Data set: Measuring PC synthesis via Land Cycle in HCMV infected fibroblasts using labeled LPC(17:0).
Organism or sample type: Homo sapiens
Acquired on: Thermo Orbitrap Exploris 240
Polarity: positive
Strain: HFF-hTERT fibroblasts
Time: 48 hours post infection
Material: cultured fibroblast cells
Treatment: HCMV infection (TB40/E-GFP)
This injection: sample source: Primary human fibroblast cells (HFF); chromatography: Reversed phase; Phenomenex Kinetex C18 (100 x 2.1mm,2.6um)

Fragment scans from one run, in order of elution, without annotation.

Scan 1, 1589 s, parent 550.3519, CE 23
m/z (Th)     Int.
62.0439      10000
67.0211      8901
83.9458      8262
92.1044      8979
112.0862     8735
126.0887     8491
177.8661     8486
240.1103     8457
310.7601     8818

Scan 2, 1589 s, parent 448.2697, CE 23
m/z (Th)     Int.
56.7308      7949
58.2978      7227
78.4542      8154
82.0034      7666
84.6843      7930
86.3906      7412
89.5580      7759
90.3444      10000
109.4287     7256
203.3799     7524
252.7735     9062

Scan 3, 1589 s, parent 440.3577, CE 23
m/z (Th)     Int.
52.8985      7266
54.0329      8735
73.9436      8008
116.0706     7539
168.9593     7695
372.1659     10000
392.0975     8115
423.3291     8154

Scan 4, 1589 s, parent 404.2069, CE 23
m/z (Th)     Int.
54.0153      8896
54.6259      9888
57.3104      9155
74.1497      8521
88.2335      9409
89.5193      9585
94.6506      9434
117.9261     8496
250.3344     8921
257.6038     9106
351.6418     10000
388.3868     8516

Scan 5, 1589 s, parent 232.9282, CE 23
m/z (Th)     Int.
126.8460     9612
197.7735     10000

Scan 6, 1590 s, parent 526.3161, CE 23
m/z (Th)     Int.
61.0694      4404
76.0094      4507
76.8936      4905
106.9697     5054
111.9742     4688
133.0859     6523
144.9395     4956
207.0975     4402
254.1271     5508
255.8652     5054
261.8095     4253
327.2019     10000
347.0374     4299
464.3795     4128

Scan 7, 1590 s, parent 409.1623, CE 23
m/z (Th)     Int.
54.9211      778
110.0477     722
280.8794     720
409.1618     10000

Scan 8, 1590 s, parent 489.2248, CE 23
m/z (Th)     Int.
51.9802      149
55.9154      173
56.9756      181
66.0223      175
67.0948      147
94.8820      148
186.9177     167
202.0888     331
418.9977     190
476.0274     174
489.2251     10000

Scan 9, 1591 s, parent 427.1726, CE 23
m/z (Th)     Int.
86.9660      679
95.0059      662
110.8539     676
140.1447     654
166.8882     737
202.0888     1324
314.0938     851
367.8672     800
411.2146     779
427.1721     10000

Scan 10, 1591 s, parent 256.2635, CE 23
m/z (Th)     Int.
256.2633     10000

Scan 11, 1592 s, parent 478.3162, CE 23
m/z (Th)     Int.
87.0328      8730
131.9197     8472
147.8511     8911
155.8579     7637
173.9587     10000
179.8406     7603
183.8768     8901
274.2585     8081
278.3109     7617
341.2596     9561

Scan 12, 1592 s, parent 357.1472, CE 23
m/z (Th)     Int.
55.9904      1256
84.0616      1252
131.9977     1154
140.0023     1082
153.0720     1212
203.0849     5508
271.8931     1230
357.1479     10000

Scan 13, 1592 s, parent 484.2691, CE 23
m/z (Th)     Int.
62.9820      928
89.0598      1918
96.8747      879
133.0862     1976
183.0834     943
193.1295     907
206.7670     883
270.8818     898
467.3568     1953
484.2752     10000

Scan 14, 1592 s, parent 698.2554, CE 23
m/z (Th)     Int.
221.0838     5337
225.0424     4243
239.0948     7451
295.1028     10000
333.2750     3525
369.1222     5239
436.3608     3906
437.2664     3398
557.8626     3479
612.7861     3511
669.8188     3511

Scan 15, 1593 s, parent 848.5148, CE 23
m/z (Th)     Int.
93.1699      7451
127.2127     7998
133.0860     10000
136.3404     7471
141.1974     7065
155.2680     8120
164.6927     7202
631.5438     8843

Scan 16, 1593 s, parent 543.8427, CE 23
m/z (Th)     Int.
60.0688      8292
133.0859     9706
152.9305     10000
274.1795     8790
282.9499     9916
356.1766     8310
410.7964     9904

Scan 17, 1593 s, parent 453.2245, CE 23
m/z (Th)     Int.
51.2300      578
57.1502      696
61.5506      588
71.8246      569
76.0100      615
105.2041     648
116.2269     521
155.3010     560
160.3027     598
385.1809     778
453.2249     10000

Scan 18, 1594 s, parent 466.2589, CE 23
m/z (Th)     Int.
73.9027      6533
93.1102      7720
400.0829     10000
431.8005     7124

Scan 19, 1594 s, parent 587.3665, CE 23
m/z (Th)     Int.
68.0085      4106
89.0596      6328
105.0700     10000
116.9944     3823
133.0860     5239
163.2099     3918
177.1116     5737
182.8949     3630
409.3735     3894
493.0382     4373

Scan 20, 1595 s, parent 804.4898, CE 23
m/z (Th)     Int.
89.0596      6826
114.8512     5317
133.0860     10000
202.0886     9526
233.1011     5293
242.1808     5854
256.1348     4619
317.2291     5244
373.2166     5293
436.2576     5391
625.0715     5854
627.3419     5708
637.5931     5996
644.9988     5405
699.7633     5225
777.6595     5864
800.7095     4998

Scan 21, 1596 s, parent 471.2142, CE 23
m/z (Th)     Int.
126.8397     334
182.9627     433
275.7459     447
334.6963     376
471.2137     10000

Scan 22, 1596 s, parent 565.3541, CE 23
m/z (Th)     Int.
120.0471     8948
140.8216     8784
148.1130     8621
164.0258     9591
410.6588     8264
437.9254     10000

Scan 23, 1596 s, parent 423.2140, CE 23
m/z (Th)     Int.
62.9195      145
89.0597      326
133.0857     254
150.0442     160
246.1613     141
423.2140     10000

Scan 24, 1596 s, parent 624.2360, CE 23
m/z (Th)     Int.
83.9989      5869
153.0562     6011
198.7684     7041
239.0951     10000
277.2731     6836
361.8313     6582
425.0655     6689
480.0126     6074
511.2397     6479

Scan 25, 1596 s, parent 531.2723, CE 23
m/z (Th)     Int.
72.9968      464
83.0761      436
191.2422     375
201.2434     362
307.0273     426
429.3429     397
531.2716     10000

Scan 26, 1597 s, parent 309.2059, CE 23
m/z (Th)     Int.
56.0274      4189
84.0261      3276
137.1739     3704
145.0379     3652
162.1243     3413
309.2061     10000

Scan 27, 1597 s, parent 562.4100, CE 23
m/z (Th)     Int.
70.9314      7607
91.8660      9805
149.9687     7500
162.8541     8311
169.1179     9341
218.8901     7886
219.1602     9585
257.1153     10000
494.3869     8701

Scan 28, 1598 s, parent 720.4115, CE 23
m/z (Th)     Int.
88.9783      8105
94.1220      7490
101.9653     7754
102.9568     7700
184.0734     9224
199.8518     7412
359.4388     10000

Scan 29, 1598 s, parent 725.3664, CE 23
m/z (Th)     Int.
77.0336      632
156.8259     597
173.2034     599
263.2140     670
674.5533     753
725.3652     10000

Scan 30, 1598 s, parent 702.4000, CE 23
m/z (Th)     Int.
89.0598      4011
129.0107     3008
133.0861     9429
252.1294     3127
296.2024     4102
503.3055     10000
565.1776     3284
588.2668     3530
